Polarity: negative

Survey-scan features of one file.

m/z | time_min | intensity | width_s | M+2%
195.811 | 10.10 | 6.0e1 | 31 | -
141.872 | 10.10 | 2.0e1 | 6 | -
100.934 | 10.10 | 1.9e1 | 10 | -
201.802 | 10.10 | 1.1e1 | 5 | -
117.929 | 10.11 | 2.1e1 | 9 | -
183.012 | 10.11 | 1.5e1 | 5 | -
101.936 | 10.11 | 1.2e1 | 6 | -
145.926 | 10.11 | 1.1e1 | 3 | -
173.868 | 10.11 | 7.1e0 | 5 | -
164.838 | 10.14 | 2.5e1 | 8 | -
128.879 | 10.14 | 6.3e0 | 10 | -
199.806 | 10.15 | 4.3e1 | 11 | -
138.873 | 10.15 | 9.1e0 | 5 | -
442.161 | 10.16 | 1.1e1 | 5 | -
157.858 | 10.16 | 9.7e0 | 4 | -
112.985 | 10.16 | 9.1e0 | 4 | -
208.823 | 10.16 | 6.5e0 | 4 | -
140.876 | 10.17 | 8.1e0 | 4 | -
117.930 | 10.19 | 1.5e1 | 6 | -
176.830 | 10.20 | 1.2e1 | 6 | -
180.864 | 10.20 | 1.1e1 | 7 | -
141.865 | 10.21 | 1.6e1 | 6 | -
135.906 | 10.21 | 1.3e1 | 6 | -
141.869 | 10.21 | 1.7e1 | 12 | -
114.934 | 10.21 | 1.0e1 | 6 | -
159.874 | 10.21 | 8.3e0 | 5 | -
118.991 | 10.21 | 7.6e0 | 5 | -
103.920 | 10.23 | 8.2e0 | 5 | -
160.842 | 10.24 | 6.3e1 | 33 | -
100.930 | 10.24 | 1.6e1 | 4 | -
134.993 | 10.25 | 6.6e0 | 5 | -
162.839 | 10.26 | 6.3e1 | 21 | -
102.949 | 10.26 | 2.3e1 | 12 | -
164.836 | 10.27 | 2.6e1 | 3 | -
199.807 | 10.28 | 3.5e1 | 6 | -
206.828 | 10.29 | 8.1e0 | 4 | -
199.803 | 10.30 | 3.5e1 | 4 | -
177.842 | 10.30 | 1.2e1 | 6 | -
265.145 | 10.31 | 1.3e1 | 3 | -
179.841 | 10.31 | 7.1e0 | 7 | -
